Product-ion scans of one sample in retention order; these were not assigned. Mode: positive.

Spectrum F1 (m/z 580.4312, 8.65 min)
580.4329=1000
298.1757=196
564.5305=126
276.1933=117
534.5219=108
299.1808=55
546.5294=51
565.5343=39
254.2849=35
488.5224=31
518.4992=28
578.4296=23
450.4241=23
535.5229=21
500.5293=17
277.1954=16
565.4767=16
310.2777=16
489.5023=15
311.2741=14
135.0793=13
107.0894=13
564.4011=13
264.2664=12
300.1862=12
578.3701=10
501.5303=10
516.5233=10
135.1183=10
441.2554=9
490.5326=9
121.0673=8
324.2401=8
577.4512=8
109.1021=8
278.1792=8

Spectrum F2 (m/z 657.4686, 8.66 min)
657.4709=1000
209.1144=313
457.2890=244
347.2168=162
371.2548=112
655.4590=111
458.2953=80
349.2340=57
654.4692=53
363.2118=44
249.1458=43
333.2401=40
417.2585=40
289.1370=38
372.2610=36
261.1455=35
557.3809=35
331.2216=33
365.1940=32
367.2087=29
225.0449=29
348.2148=26
373.2670=23
210.1186=23
471.3381=23
321.2044=22
559.3957=22
459.2981=20
223.0630=19
235.1334=19
364.2151=18
351.2451=15
457.1819=14
473.3449=14
263.1272=14
226.0460=12

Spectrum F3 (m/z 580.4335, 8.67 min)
580.4338=1000
298.1753=208
534.5197=185
564.5340=178
276.1970=108
518.5274=75
565.5319=75
488.5172=63
546.5215=56
535.5253=55
299.1754=55
254.2836=49
500.5161=44
578.4149=26
277.2019=25
310.2727=24
298.1187=24
547.5276=21
490.5321=21
577.4434=20
501.5120=20
519.5316=19
307.2237=18
311.2754=17
565.4837=16
450.4288=16
264.2722=16
298.2655=16
266.2668=15
109.1048=15
577.3823=15
546.4503=13
489.5045=13
318.3089=12
149.0957=12
276.2743=12

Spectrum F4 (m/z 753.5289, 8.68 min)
753.5294=1000
276.2690=337
280.2625=231
184.0730=135
307.2251=116
538.5013=81
225.1485=81
376.3217=67
556.4976=65
526.4850=60
277.2662=56
259.2294=55
193.1180=49
322.2438=46
736.5536=44
554.3861=44
539.4958=39
294.2729=39
553.3673=38
751.5031=37
308.2318=37
281.2679=36
511.5069=35
574.5085=35
275.1973=34
263.2394=32
510.4984=32
264.2695=29
323.2339=29
611.5356=28
558.5099=26
135.1144=25
361.2664=25
310.2295=25
462.2786=25
750.6053=25

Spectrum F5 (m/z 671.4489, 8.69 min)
571.3608=1000
485.3230=602
572.3608=326
357.2383=265
209.1160=233
443.2755=215
275.1246=204
486.3245=174
279.1182=159
671.4485=119
573.3686=83
313.1377=74
444.2786=71
277.1406=65
669.4685=61
235.1279=51
358.2428=48
487.3250=46
527.3715=33
345.1981=32
276.1259=31
349.2347=29
210.1201=29
289.1059=26
471.2686=22
315.2281=21
287.1607=20
280.1179=20

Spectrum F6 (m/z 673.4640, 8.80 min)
275.1251=1000
209.1148=597
235.1292=589
221.1149=574
485.3209=493
571.3557=461
195.1005=422
671.4509=391
673.4597=312
361.1945=307
381.2226=304
276.1298=295
262.1155=210
443.2791=203
333.2369=184
486.3269=167
277.1405=166
363.2093=161
335.2530=161
291.1169=156
572.3615=145
349.2349=133
379.2066=131
251.1204=123
263.1270=121
357.2435=112
642.4812=112
239.1238=110
389.2298=106
362.2049=105
279.1182=102
293.1328=102
205.0835=102
289.1089=99
295.1511=91
225.1084=84

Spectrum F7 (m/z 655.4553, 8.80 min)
655.4529=1000
349.2342=300
209.1143=260
345.2030=181
347.2159=134
363.2162=111
329.2073=106
653.4744=87
373.2703=80
361.1969=80
417.2577=74
342.2014=64
350.2269=63
346.2054=54
235.1304=47
331.2145=45
348.2243=43
457.2920=39
261.1513=39
652.4565=33
373.2353=33
653.4130=32
333.2408=28
559.3846=28
375.2209=26
351.2404=26
249.1414=26
358.2013=26
473.3612=25
330.2128=24
346.1796=22
501.3581=21
364.2118=21
277.1392=21
343.2147=21
362.2235=20

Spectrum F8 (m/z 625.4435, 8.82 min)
622.0303=1000
625.4451=578
345.2020=476
623.0345=277
317.2077=204
539.9988=200
319.2218=134
335.2168=128
346.2056=123
331.1872=99
477.9857=96
623.4329=64
541.0005=63
622.4120=57
333.1993=53
415.9710=48
321.2407=44
393.9691=44
349.2316=42
331.9588=39
413.9748=35
347.2174=35
475.9975=35
621.8737=32
318.2110=32
455.9884=32
557.9940=29
622.4788=26
329.2081=24
475.9701=24
289.9379=23
559.0127=23
411.9680=21

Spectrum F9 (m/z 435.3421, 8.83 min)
435.3386=1000
178.1356=351
401.3548=254
373.3475=216
433.3706=185
196.1402=179
402.2976=123
195.1333=108
402.3443=97
95.0534=90
403.2908=79
433.0695=68
194.1227=66
374.3244=64
263.0699=62
374.3552=62
256.2278=59
148.0910=58
266.1628=58
250.1269=57
99.0835=56
123.0652=55

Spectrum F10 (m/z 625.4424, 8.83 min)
622.0292=1000
625.4437=979
345.2021=517
623.0307=283
319.2208=132
346.2069=129
540.0037=123
317.2094=117
558.0184=82
335.2152=74
321.2382=69
477.9904=60
333.2004=54
331.2272=46
475.9904=46
623.4604=44
329.2038=43
413.9821=39
541.0038=36
393.9674=33
327.1946=30
331.1808=30
349.2393=29
622.4362=28
415.9637=27
209.1131=27
307.2253=27
623.3693=24
332.2236=24
320.2244=23
457.9916=23
621.8804=22
347.2074=21
336.2145=20

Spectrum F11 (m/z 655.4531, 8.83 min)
655.4536=1000
349.2344=358
417.2582=256
209.1143=220
345.2026=199
363.2141=149
329.2090=124
347.2145=122
342.1985=108
653.4620=95
331.2202=85
350.2383=80
261.1448=76
351.2487=63
361.2071=54
277.1355=50
333.2446=45
652.4399=44
348.2115=40
235.1269=38
346.2127=34
343.2121=29
362.1948=29
469.3261=28
364.2248=28
373.2673=23
317.2181=22
330.2151=21
359.1853=21
307.2243=21
349.1495=20
363.1442=19
375.2176=19
251.1154=19
275.1590=19
236.1333=18

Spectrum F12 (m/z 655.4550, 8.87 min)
655.4540=1000
261.1443=389
349.2354=365
363.2142=293
209.1132=253
235.1337=209
345.2020=200
351.2520=190
329.2088=175
347.2200=172
342.2033=157
277.1396=147
417.2611=100
331.2185=95
350.2317=86
652.5222=80
653.4423=77
361.2003=71
346.2060=67
343.2067=63
330.2078=53
333.2401=53
275.1509=52
191.1062=50
364.2068=48
275.1285=48
289.1443=47
262.1540=42
165.0877=41
363.1433=39
317.2158=36
332.2337=34
307.2266=32
352.2566=31
469.3245=29
275.2005=28

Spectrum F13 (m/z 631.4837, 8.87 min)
349.2337=1000
336.2142=850
631.4877=760
629.4724=464
337.2097=330
249.1473=231
350.2344=187
304.1889=165
628.4651=157
209.1150=130
335.2122=103
322.2402=78
293.2045=72
235.1349=72
347.2189=69
333.2378=64
250.1495=44
305.2057=43
318.1896=40
323.2734=38
304.1612=37
331.2249=36
336.1077=35
338.2173=34
333.2122=31
351.2400=30
350.1855=30
335.1649=29
348.2152=28
189.1644=27
147.1098=26
210.1158=26
319.2061=25
221.1132=24
355.2812=24
277.1493=24

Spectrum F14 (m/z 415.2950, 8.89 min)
415.2997=1000
413.3332=71
107.0931=66
413.2818=65
152.0865=58
95.0896=57

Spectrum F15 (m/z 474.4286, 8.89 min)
121.0661=1000
191.1442=469
284.2931=419
149.0976=348
135.0804=295
208.1701=249
474.4273=68
192.1454=64
285.2982=63
150.0996=53
122.0697=50
325.3225=28
209.1684=28
149.0642=25
472.2841=23
136.0890=23
472.4806=22
206.1493=21
135.0511=20

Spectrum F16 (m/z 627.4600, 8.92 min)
627.4575=1000
333.2035=472
349.2349=217
336.2174=196
319.2218=138
345.1987=106
625.4467=96
275.1248=94
209.1165=85
334.2065=82
315.1917=79
347.2212=55
189.0899=51
235.1284=47
304.1859=41
335.1945=39
330.2066=36
335.2220=34
331.2227=32
348.2244=31
337.2150=31
340.3510=29
316.1998=26
318.2119=26
321.2408=26
307.2253=24
331.1887=22
624.4090=20
625.2952=19
317.2151=19
290.2139=18
350.2396=17
343.1859=17
624.0415=17
263.1292=16
348.2556=16

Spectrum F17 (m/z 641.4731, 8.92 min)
641.4726=1000
261.1431=150
347.2204=86
639.4290=67
347.1840=63
349.2032=62
349.2294=48
209.1165=45
235.1211=39
275.1226=37
383.3246=37
156.1077=35
333.2375=32
262.1562=30
363.2135=30
175.1060=30
217.0893=30
279.1172=30
335.2525=29
350.2430=28
331.1920=28
332.1858=28
237.1355=27
639.3571=26
345.2274=24
526.2623=24
383.1652=24
248.1392=23
345.1841=23
189.1287=22
299.2723=22
351.2244=22
638.4814=22
311.2904=21
259.1928=21
349.1667=21

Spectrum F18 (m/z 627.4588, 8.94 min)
627.4542=1000
333.1994=398
349.2326=227
275.1228=209
319.2182=116
334.2057=112
345.2010=103
625.4375=100
336.2177=98
235.1298=73
347.2164=70
209.1178=68
335.2137=67
330.2008=53
315.1900=48
331.2042=40
320.2288=34
307.2254=33
304.1821=31
189.0934=29
207.1007=28
316.1927=26
624.4687=26
276.1162=25
624.4286=24
305.2042=24
249.1362=23
624.0342=20
346.1820=20
346.2090=20
344.1848=19
221.1084=19
341.3609=19
189.0473=17
321.1979=16
337.2178=16

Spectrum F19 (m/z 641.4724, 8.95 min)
641.4660=1000
639.4542=120
349.2295=90
261.1484=83
261.1311=65
307.2197=64
333.2072=64
350.2023=64
351.2179=59
347.2110=57
349.1834=57
302.2214=55
275.1114=55
526.2462=48
349.1499=46
385.2068=46
383.1574=44
262.1558=43
348.2141=42
331.2249=41
346.1991=40
638.4937=38
331.1934=38
137.0454=37
335.1876=36
221.2223=34
332.2331=34
301.2974=34
363.2134=34
457.3317=34
283.2632=32
384.3183=32
112.0781=31
249.1113=31
329.1773=31
620.6447=31

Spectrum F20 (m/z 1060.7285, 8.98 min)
450.2444=1000
678.3828=975
464.2601=357
679.3862=345
451.2464=319
348.2104=289
750.4738=264
748.4667=259
520.2886=255
434.2502=207
749.4694=171
465.2633=149
576.3445=135
680.3939=135
592.3477=131
751.4706=114
378.2189=94
448.2645=83
577.3547=80
564.3438=79
1060.7380=77
593.3469=74
539.2762=74
349.2262=72
435.2549=71
209.1151=71
521.2675=68
548.3470=59
681.3712=58
452.2375=55
362.2329=55
292.1498=54
306.1655=53
504.2612=52
748.3574=52
397.1656=51

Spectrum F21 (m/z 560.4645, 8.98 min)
276.1949=1000
294.2032=243
121.0662=200
322.2318=197
277.1957=179
191.1420=126
149.0984=113
208.1704=90
135.0785=60
295.2052=59
323.2406=47
192.1441=34
560.4597=33
323.2187=27
225.1083=26
558.4474=25
122.0706=23
306.2106=23
278.1954=21

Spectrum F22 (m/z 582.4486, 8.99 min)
582.4481=1000
298.1763=276
276.1932=114
299.1686=52
564.5379=50
534.5270=30
534.4922=22
293.2103=19
277.2025=18
535.5106=16
254.2836=16
275.2070=16
320.2233=16
322.2325=15
331.2201=15
121.0673=13
565.5397=12
173.1244=11
500.5166=11
135.0846=11
580.5037=11
488.5345=11
121.1001=10
298.1064=10
518.5206=10
579.4545=10
580.4019=9
282.2820=9
580.3727=9
278.1970=9
519.5251=8
135.1174=8
230.0696=8
579.5185=8
189.1675=8
245.1604=8

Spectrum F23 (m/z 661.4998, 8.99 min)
661.4989=1000
659.4896=532
503.3690=262
211.0922=261
517.3845=170
225.1099=154
473.3934=134
658.4764=127
504.3734=102
235.1267=90
209.1122=80
251.1231=78
277.1375=75
459.3778=71
363.2151=60
367.2097=56
605.4813=55
236.1361=50
349.2327=46
518.3847=42
659.3527=42
333.2421=39
474.3982=37
351.2389=36
265.1420=35
279.1665=32
281.1346=32
417.2604=31
364.2190=31
505.3889=30
473.3423=30
419.2805=28
239.1261=28
365.2197=28
519.3774=28
221.1080=27

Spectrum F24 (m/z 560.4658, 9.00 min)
276.1961=1000
322.2371=471
294.2009=296
277.2018=255
191.1445=197
276.1570=168
323.2402=149
149.0934=142
121.0628=129
135.0778=113
208.1689=84
264.2643=69
307.2312=57
558.4713=56
540.5178=52
558.4268=49
558.5660=43
250.1790=42
277.0904=42
290.2001=42
209.1742=40
273.1787=38
283.2740=37
337.2415=37
159.1203=36
331.2254=36
557.5764=35
308.2303=35
161.1300=32
262.2254=30
295.1976=30
137.0925=29
278.1790=28
544.4566=28
100.1045=28
106.0678=26

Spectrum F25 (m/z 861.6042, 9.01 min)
393.2244=1000
479.2603=520
549.3368=362
480.2602=212
394.2229=211
293.1317=191
225.1086=179
265.1412=174
550.3489=130
349.2353=117
249.1396=116
209.1132=90
235.1277=84
449.2497=81
450.2542=80
221.1164=74
377.2308=67
861.5976=64
331.2267=63
551.3564=62
395.2264=50
350.2357=48
859.5895=45
347.2144=45
278.1368=44
552.3640=42
479.1537=37
482.2472=37
378.2365=37
365.2247=36
364.2145=35
250.1454=35
478.2596=34
179.1053=34
296.1104=34
551.3026=34

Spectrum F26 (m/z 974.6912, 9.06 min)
364.2071=1000
592.3483=529
506.3065=374
378.2209=293
593.3456=249
365.2125=232
348.2125=199
434.2479=177
662.4216=146
664.4384=143
362.2324=108
507.3085=93
390.2167=77
490.3041=75
379.2221=71
663.4207=69
665.4503=65
349.2146=61
435.2448=56
292.1886=54
448.2685=52
974.6968=43
594.3226=42
563.3506=42
292.1401=39
460.2932=39
165.0874=38
361.2165=36
363.2249=36
366.2159=35
237.1049=35
453.2220=34
672.4710=34
971.7069=33
508.3275=33
666.4492=33

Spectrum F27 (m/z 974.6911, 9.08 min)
592.3433=1000
364.2068=960
378.2206=354
593.3440=322
506.3092=251
662.4221=201
365.2105=179
434.2481=169
348.2145=156
664.4380=153
490.3098=119
663.4280=90
507.3124=88
362.2270=83
379.2292=78
594.3419=72
462.3150=70
593.2719=63
665.4454=63
390.2308=61
974.6904=58
225.1097=54
435.2524=52
292.1866=49
222.1225=47
464.2902=46
453.2384=44
460.2900=41
664.3700=37
349.2234=37
307.2215=36
292.1453=36
478.3018=35
491.3191=33
360.2197=31
595.3499=30

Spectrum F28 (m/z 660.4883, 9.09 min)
235.1300=1000
221.1145=447
277.1389=438
209.1146=203
236.1328=162
347.2148=157
333.2394=124
191.1054=117
349.2366=107
660.4813=100
278.1416=76
222.1189=70
249.1449=64
657.4542=56
348.2217=55
658.4896=55
331.2240=53
179.0712=49
291.1566=49
657.5005=47
261.1427=46
275.1247=39
263.1591=39
263.1302=37
233.1490=32
194.1268=32
195.1014=29
350.2319=29
210.1186=29
250.1456=29
365.2276=28
235.0570=27
363.2142=26
334.2404=25
291.1911=25
335.2563=23

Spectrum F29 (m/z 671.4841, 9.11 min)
377.2280=1000
333.2379=451
378.2326=269
671.4849=253
334.2407=101
669.4769=90
355.0629=60
379.2312=48
209.1156=48
381.2348=39
299.0608=38
349.2361=34
275.1284=31
249.1394=31
277.1445=31
356.0708=30
485.3019=28
335.2502=28
300.0648=27
389.2315=27
235.1344=25
391.2448=24
376.2414=24
571.3586=24
195.0976=22
289.1034=21
357.2368=20
181.0804=20

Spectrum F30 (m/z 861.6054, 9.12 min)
225.1092=1000
363.2130=451
247.1310=389
449.2499=372
248.1370=351
549.3344=208
209.1165=169
226.1134=125
235.1301=123
479.2587=112
393.2216=111
450.2530=108
364.2143=90
547.3220=90
249.1441=69
550.3380=65
477.2397=60
347.2153=56
221.1171=56
349.2314=50
335.2564=50
195.1019=48
548.3277=43
480.2711=39
551.3353=37
861.6132=36
391.2039=35
859.5880=34
423.2331=33
333.2366=31
565.3282=27
180.1112=26
362.2020=26
236.1395=25
478.2413=25
265.1392=24

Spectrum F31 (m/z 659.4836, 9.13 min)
235.1296=1000
221.1141=718
277.1407=613
659.4844=296
347.2163=193
209.1146=190
333.2389=159
179.0681=146
222.1186=135
349.2363=121
657.4675=113
236.1341=104
191.1028=96
275.1268=85
278.1428=79
348.2273=78
261.1464=77
249.1482=65
291.1516=55
331.2134=54
263.1551=54
334.2434=51
276.1314=50
251.1261=47
195.0992=42
263.1276=42
219.1333=35
179.1061=35
305.1627=35
363.2113=35
109.0238=33
262.1510=32
365.2315=30
180.0705=29
181.0848=29
149.0946=28

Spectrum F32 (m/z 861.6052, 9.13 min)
225.1098=1000
247.1307=650
248.1375=509
363.2129=423
449.2512=293
549.3394=251
547.3240=140
209.1135=137
393.2229=129
477.2416=127
479.2563=126
226.1114=123
235.1311=92
364.2136=79
249.1428=78
221.1126=77
347.2177=75
550.3448=64
450.2526=64
195.0973=61
349.2282=58
333.2419=52
548.3329=45
551.3358=40
859.5919=38
423.2284=37
151.0353=36
478.2452=36
365.2245=35
180.1102=35
565.3414=34
391.2142=33
335.2553=33
335.2196=32
861.6030=30
293.1293=29

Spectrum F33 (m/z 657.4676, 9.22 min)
275.1232=1000
235.1287=476
345.2012=290
189.0877=251
276.1261=154
657.4715=61
333.2376=58
346.2042=57
236.1333=51
263.1592=43
347.2136=35
277.1319=25
190.0914=24
231.1356=23
334.2444=21
335.2529=21
349.2322=20
221.1124=20

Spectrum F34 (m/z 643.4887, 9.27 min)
643.4877=1000
347.2186=187
333.2352=158
349.2317=145
209.1140=91
641.4692=66
348.2239=40
350.2318=35
543.4076=21
347.1462=20
345.1822=19
351.2458=19
329.2078=18
349.1483=16
640.4573=16
248.1365=12
334.2335=12
221.1144=11
249.1497=11
334.2009=10
235.1242=10
361.1830=10
362.2805=10
457.3647=10
281.1371=10
332.2238=9
544.3549=8
210.1222=8
210.1004=8
335.1860=8
195.1050=8
544.3929=8
261.1478=8
209.0804=8
109.0136=8
262.1424=7

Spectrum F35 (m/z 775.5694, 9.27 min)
209.1146=1000
235.1291=777
363.2120=480
221.1143=341
248.1352=322
393.2198=316
463.3037=269
247.1302=207
277.1777=190
333.2395=166
335.2507=157
461.2819=156
210.1188=151
236.1345=126
364.2173=113
249.1437=105
347.2163=100
775.5737=81
307.1826=80
349.2346=78
263.1570=77
194.0917=71
464.3095=63
265.1460=59
222.1221=54
462.2871=54
773.5316=54
391.2397=53
479.2931=52
773.5681=52
331.2294=50
246.1219=49
334.2115=47
772.5969=46
205.1169=46
465.3138=45

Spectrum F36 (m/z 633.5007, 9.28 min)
633.5025=1000
349.2342=993
275.1241=747
631.4880=437
209.1157=365
630.4738=220
350.2296=181
221.1155=181
235.1289=173
345.2007=116
237.1079=110
276.1189=101
265.1366=98
347.2209=96
251.1271=94
322.2329=90
249.1389=79
223.0960=75
277.1289=72
346.2062=65
331.2249=63
237.1439=62
332.2218=61
189.0882=56
348.2257=55
279.1624=54
195.0995=53
279.1300=53
351.2413=51
167.0727=43
319.2227=43
250.1460=43
210.1113=42
293.1814=42
343.2194=41
223.1305=41

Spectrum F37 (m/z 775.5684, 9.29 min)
209.1156=1000
247.1282=732
248.1360=684
235.1295=656
221.1144=584
363.2143=385
463.3019=333
393.2247=316
335.2552=211
249.1424=187
333.2380=167
347.2126=154
464.3066=146
277.1772=133
210.1169=131
461.2804=130
364.2101=116
773.5969=107
246.1191=100
391.2026=96
222.1183=92
265.1404=89
349.2303=81
307.1843=80
479.2977=77
348.2147=74
277.1429=68
181.0873=65
194.0888=64
392.2097=62
337.2002=60
473.3557=60
334.2454=59
236.1334=58
263.1227=58
331.2193=58

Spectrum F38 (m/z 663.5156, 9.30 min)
209.1142=1000
235.1293=685
221.1121=318
333.2399=196
351.2475=177
251.1264=139
335.2551=128
210.1169=120
661.4969=115
277.1363=115
237.1102=112
276.1270=104
263.1609=88
237.1440=81
663.5073=80
275.1258=76
236.1310=74
225.1101=64
195.0982=64
222.1191=64
349.2298=61
221.0786=60
239.1196=55
278.1387=52
336.2577=47
249.1471=47
291.1588=45
352.2465=43
125.0961=38
253.1316=38
211.0942=36
503.3553=36
292.1578=35
252.1298=35
223.1271=35
660.5208=33

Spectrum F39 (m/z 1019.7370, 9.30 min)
295.1516=1000
209.1150=778
265.1377=419
221.1162=257
365.2298=217
235.1303=178
296.1503=150
367.2423=112
349.2379=109
293.1345=106
266.1429=101
210.1191=93
264.1322=91
333.2397=83
348.2246=81
335.2575=80
521.3582=76
366.2338=75
434.2507=65
195.0983=61
249.1430=59
236.1348=51
549.3470=49
419.2783=46
379.2087=45
347.2283=44
363.2156=44
295.0926=42
420.2786=41
207.0930=41
637.3944=41
209.0611=38
392.2382=38
291.1610=38
221.0578=38
153.0946=36

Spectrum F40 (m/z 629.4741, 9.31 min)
275.1256=1000
629.4791=669
560.5020=528
345.1990=383
349.2336=340
627.4647=324
221.1145=318
561.4884=247
209.1169=192
347.2198=135
276.1268=131
626.4624=110
333.2403=106
562.5104=105
277.1415=90
319.2214=84
235.1258=82
333.1942=79
373.2231=76
153.0487=72
189.0814=72
351.2489=66
163.0365=60
222.1152=58
275.0711=57
346.2075=57
627.3961=54
317.2049=52
331.2133=50
497.3049=50
305.2111=49
279.1967=46
349.1677=45
332.2258=45
193.0920=43
250.1774=43

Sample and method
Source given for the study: animalia
Acquired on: maXis
Preparation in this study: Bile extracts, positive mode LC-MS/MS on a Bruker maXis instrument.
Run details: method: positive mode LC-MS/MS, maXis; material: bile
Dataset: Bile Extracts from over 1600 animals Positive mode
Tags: Bile Acids, Animals, Bile Salts
Accession: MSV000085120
